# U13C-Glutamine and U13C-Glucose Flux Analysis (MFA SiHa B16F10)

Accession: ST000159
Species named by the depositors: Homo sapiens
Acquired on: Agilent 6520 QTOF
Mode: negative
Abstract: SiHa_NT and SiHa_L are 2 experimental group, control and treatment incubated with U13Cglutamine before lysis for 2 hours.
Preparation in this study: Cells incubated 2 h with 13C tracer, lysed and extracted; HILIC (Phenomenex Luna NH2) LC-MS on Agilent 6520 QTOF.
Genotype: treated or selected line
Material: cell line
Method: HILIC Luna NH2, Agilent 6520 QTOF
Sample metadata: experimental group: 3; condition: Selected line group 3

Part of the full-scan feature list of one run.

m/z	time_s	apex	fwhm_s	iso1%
176.046	1540	3.0e3	114	-
672.752	1540	2.6e3	158	-
285.048	1540	2.6e3	60	22
493.801	1540	1.1e3	117	-
253.020	1541	2.6e3	12	-
417.873	1541	1.6e3	40	-
132.937	1541	1.5e3	50	-
623.825	1541	1.2e3	13	-
778.772	1541	1.1e3	43	-
537.807	1542	3.1e3	264	-
516.804	1542	2.6e3	37	-
348.860	1542	2.1e3	80	-
320.887	1542	1.6e3	85	-
254.955	1542	1.5e3	28	-
276.931	1542	1.4e3	7	-
356.856	1542	1.2e3	34	-
593.779	1543	2.0e3	196	-
390.816	1543	1.8e3	16	-
176.944	1543	1.6e3	8	-
787.756	1543	1.1e3	139	-
175.958	1544	1.7e3	183	-
598.820	1544	1.5e3	72	-
655.794	1545	3.7e3	306	-
212.913	1545	1.4e3	40	-
658.791	1546	3.1e3	306	-
314.881	1548	3.5e3	8	-
285.097	1548	1.7e3	17	-
264.008	1548	1.4e3	64	-
916.720	1548	1.2e3	93	-
176.938	1549	1.9e3	11	-
674.773	1549	1.2e3	8	-
392.848	1550	2.3e3	36	-
659.790	1550	1.3e3	113	-
546.777	1550	1.1e3	18	-
840.744	1550	1.1e3	38	-
654.749	1551	1.9e3	65	-
314.879	1552	3.7e3	18	-
270.934	1552	1.3e3	23	-
356.993	1553	1.8e3	20	-
733.769	1553	1.7e3	232	-
307.081	1554	1.2e3	19	-
168.965	1555	1.9e3	66	-
709.773	1555	1.3e3	181	-
486.804	1555	1.2e3	31	-
538.804	1556	1.6e3	134	-
410.826	1556	1.1e3	14	-
296.887	1558	1.8e3	12	-
576.822	1558	1.2e3	39	-
433.829	1558	1.1e3	9	-
313.900	1559	1.8e3	169	-
355.857	1559	1.7e3	128	-
450.787	1559	1.7e3	14	-
715.763	1559	1.1e3	85	-
673.763	1560	1.5e3	12	-
198.953	1560	1.2e3	10	-
562.823	1560	1.1e3	12	-
334.857	1561	1.1e3	13	-
478.838	1562	2.5e3	328	-
812.748	1562	1.9e3	204	-
176.934	1562	1.8e3	13	-
434.835	1562	1.6e3	17	-
698.762	1562	1.3e3	11	-
254.955	1563	1.4e3	5	-
837.747	1564	1.4e3	57	-
538.809	1565	1.6e3	12	-
614.784	1566	2.1e3	125	-
590.767	1566	1.3e3	100	-
716.760	1568	2.3e3	250	-
374.853	1569	3.0e3	17	-
417.868	1569	1.3e3	19	-
632.791	1570	1.3e3	66	-
314.878	1571	3.5e3	23	-
350.919	1571	1.1e3	22	-
613.786	1573	2.6e3	193	-
356.997	1573	1.5e3	13	-
648.809	1574	1.4e3	51	-
198.957	1574	1.1e3	17	-
390.822	1575	1.4e3	28	-
177.039	1575	1.3e3	15	-
673.762	1575	1.2e3	10	-
734.769	1577	3.6e3	278	-
285.093	1577	1.4e3	9	-
621.825	1580	1.3e3	55	-
381.905	1580	1.1e3	7	-
254.957	1581	1.4e3	31	-
408.827	1582	2.4e3	39	-
392.851	1582	2.1e3	83	-
804.767	1582	1.7e3	252	-
595.786	1583	3.6e3	39	-
434.831	1583	1.3e3	24	-
726.786	1584	1.9e3	78	-
168.965	1584	1.8e3	19	-
514.948	1585	1.4e3	93	-
174.060	1586	2.0e3	30	-
597.812	1586	1.7e3	27	-
176.941	1586	1.7e3	9	-
356.992	1587	1.6e3	12	-
530.793	1588	1.2e3	25	-
417.873	1588	1.2e3	50	-
374.855	1589	3.3e3	34	-
